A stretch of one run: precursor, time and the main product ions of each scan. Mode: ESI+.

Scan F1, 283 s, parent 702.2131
strong (>30%): 281.052 341.019 355.070 371.102 429.089 445.121 702.213
medium (5-30%): 207.032 223.064 267.000 297.083 315.093 519.137 667.177 685.185
weak (<5%): 73.048 147.065 149.044 221.085 324.987 415.038 463.129 503.107 651.143

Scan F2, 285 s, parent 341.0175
strong (>30%): 341.017
medium (5-30%): 73.048 324.985
weak (<5%): 152.062 165.068 167.078 237.007 250.977 265.071 281.059

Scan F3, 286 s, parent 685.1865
strong (>30%): 341.015 355.070 371.102 429.091 445.117 667.174
medium (5-30%): 149.039 223.063 266.998 281.052 297.090 315.097 371.132 430.098
weak (<5%): 297.075

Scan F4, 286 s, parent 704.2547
strong (>30%): 223.064 281.052 341.019 343.016 355.071 356.071 357.069 371.102 372.103 373.101 429.090 430.091 431.088 445.121 446.122 447.119 669.177
medium (5-30%): 224.065 225.062 267.000 268.996 282.052 283.049 297.083 299.081 342.020 521.135 687.186

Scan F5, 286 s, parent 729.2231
strong (>30%): 729.225
medium (5-30%): 432.095 541.103
weak (<5%): 285.038 285.057 456.302 467.102 541.135

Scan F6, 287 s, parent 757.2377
strong (>30%): 757.233
medium (5-30%): 71.062
weak (<5%): 69.050 72.054 73.081 281.050 416.036

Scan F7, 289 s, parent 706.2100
strong (>30%): 706.212
medium (5-30%): 283.049 343.016 355.070 356.071 357.069 358.070 359.067 371.103 372.103 373.100 374.101 375.099 431.087 432.087 433.087 447.120 448.120 449.118 671.175
weak (<5%): 223.064 225.061 268.998 299.082 342.019 344.018 345.015 430.093

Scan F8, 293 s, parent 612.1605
strong (>30%): 281.052 297.082 355.071 371.101 612.164
medium (5-30%): 207.033 223.064 266.999 299.062 373.077 595.137
weak (<5%): 265.019

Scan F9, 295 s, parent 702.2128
strong (>30%): 355.070 371.100 429.087 445.119 702.213
medium (5-30%): 223.063 266.999 281.052 297.082 341.018 667.177
weak (<5%): 147.065 207.032 315.095 415.038 463.130 503.111 519.138 651.143 685.192

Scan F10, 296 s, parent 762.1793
strong (>30%): 355.068 727.144 762.179
medium (5-30%): 281.052 341.019 371.102 400.987 415.043 429.088 431.071 489.055 505.085 563.082 579.106 711.117 745.164
weak (<5%): 221.084 223.063 267.000 326.962 445.123 447.092 475.009 503.108 637.076 637.103 745.124 759.765

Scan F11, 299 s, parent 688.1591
strong (>30%): 653.119 688.161
medium (5-30%): 221.085 281.051 341.011 355.070 357.054 371.098 400.985 415.034 431.067 475.001 489.043 489.064 505.081 637.094
weak (<5%): 207.033 223.063 267.004 371.112 392.281 393.286 415.056 460.940 460.957 548.998 549.021 671.131

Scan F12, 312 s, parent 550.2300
strong (>30%): 147.081 161.095 281.051 550.235
medium (5-30%): 267.000 267.031 297.079 355.069 369.111 369.133 371.122 387.140 443.156 490.245 515.182 533.203
weak (<5%): 129.070 149.063 221.087 281.070 318.103 369.086 387.119 443.135 464.941 490.275 533.389 541.432

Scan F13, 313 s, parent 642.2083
strong (>30%): 355.070 371.101 642.211
medium (5-30%): 223.064 237.080 266.998 281.051 341.018 429.091 445.123 593.162 607.176
weak (<5%): 207.033 221.084 297.084 577.130

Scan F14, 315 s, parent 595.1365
strong (>30%): 281.050 297.080 355.070
medium (5-30%): 207.031 223.061 266.999 299.063 371.099 595.136
weak (<5%): 265.021 280.155 372.112 373.072 488.047

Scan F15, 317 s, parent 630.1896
strong (>30%): 355.070 371.101 630.192
medium (5-30%): 207.031 223.064 266.997 281.054 297.080 341.017 373.097 429.083 445.112
weak (<5%): 147.068 190.996 225.063 265.019 282.043 283.058 299.073 299.094 352.353 357.079 372.114 445.132 447.111 467.407 551.070 611.853

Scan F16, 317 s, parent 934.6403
strong (>30%): 934.638
medium (5-30%): 471.238 527.299 637.301 675.354 693.363 731.415 749.425 805.491
weak (<5%): 415.176 563.227 581.238 583.362 619.286 639.423 787.481 843.536 861.551 899.603 917.622

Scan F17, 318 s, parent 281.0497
strong (>30%): 151.028 281.052
medium (5-30%): 149.023 150.027 205.018 207.091 248.987 265.023
weak (<5%): 73.049 121.028 122.034 179.001 190.995 203.000 205.084 206.086 207.035 250.974 252.935

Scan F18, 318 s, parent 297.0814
strong (>30%): 149.023 150.026 280.162
medium (5-30%): 205.091 206.090 281.054
weak (<5%): 59.063 93.034 121.028 122.033 248.984 265.021 279.166 297.079

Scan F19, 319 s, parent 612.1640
strong (>30%): 281.051 297.083 355.071 612.164
medium (5-30%): 207.032 223.064 266.999 299.062 371.100 373.081 595.136
weak (<5%): 265.020

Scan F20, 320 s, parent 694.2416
strong (>30%): 579.537
medium (5-30%): 100.112 197.077 634.083 634.119 661.055 677.076 677.092 694.242
weak (<5%): 135.063 217.121 259.096 414.267 415.268 599.010 599.054 659.332

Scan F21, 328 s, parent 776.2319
strong (>30%): 355.070 371.101 429.088 445.120 776.231
medium (5-30%): 223.063 266.999 281.051 297.082 341.018 389.111 415.037 503.107 519.137 741.195
weak (<5%): 147.065 207.032 221.084 725.162

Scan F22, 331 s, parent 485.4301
strong (>30%): 59.065 59.073
medium (5-30%): 137.021

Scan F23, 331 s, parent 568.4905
strong (>30%): 88.112 568.495
weak (<5%): 459.137 461.105

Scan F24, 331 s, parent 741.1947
strong (>30%): 281.052 341.017 429.087 503.104 741.194
medium (5-30%): 147.066 207.028 221.087 326.968 355.071 415.038 519.132 725.155
weak (<5%): 73.046 295.085 295.095 429.135 445.104

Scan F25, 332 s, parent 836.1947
strong (>30%): 836.194
medium (5-30%): 281.048 341.022 355.067 371.094 400.975 429.089 445.107 445.130 474.999 489.052 505.097 563.061 563.084 579.081 579.108 579.140 653.136 801.136 801.170 801.201
weak (<5%): 223.069 371.115 429.061 431.052 475.023 785.104 801.112

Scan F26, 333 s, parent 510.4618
strong (>30%): 510.463
medium (5-30%): 59.063 469.320 469.345
weak (<5%): 182.116 184.082 195.102 200.125 223.105 452.410 452.421 475.438 475.451 492.396 493.375 493.499

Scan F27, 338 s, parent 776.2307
strong (>30%): 355.070 371.101 776.233
medium (5-30%): 223.063 281.051 297.083 341.018 429.089 445.120 503.107 519.139 741.194
weak (<5%): 147.065 207.032 221.084 266.999 389.112 415.037 725.163

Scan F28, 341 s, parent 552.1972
strong (>30%): 281.052 355.070 371.101 445.120 552.196
medium (5-30%): 221.083 266.998 341.019 429.090

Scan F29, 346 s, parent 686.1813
strong (>30%): 355.070 371.102 686.182
medium (5-30%): 223.063 266.999 281.050 297.082 341.018 429.088 445.120
weak (<5%): 207.032 373.081 391.284

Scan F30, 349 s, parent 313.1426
strong (>30%): 91.056 149.022 205.087
medium (5-30%): 65.042 149.033 239.077
weak (<5%): 91.078 165.124 210.926 231.067

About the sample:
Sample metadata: run type: standard; method: QTOF positive mode; material: lipid standards
Data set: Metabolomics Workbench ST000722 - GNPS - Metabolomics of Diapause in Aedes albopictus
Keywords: Metabolomics Workbench, ST000722, MS analysis
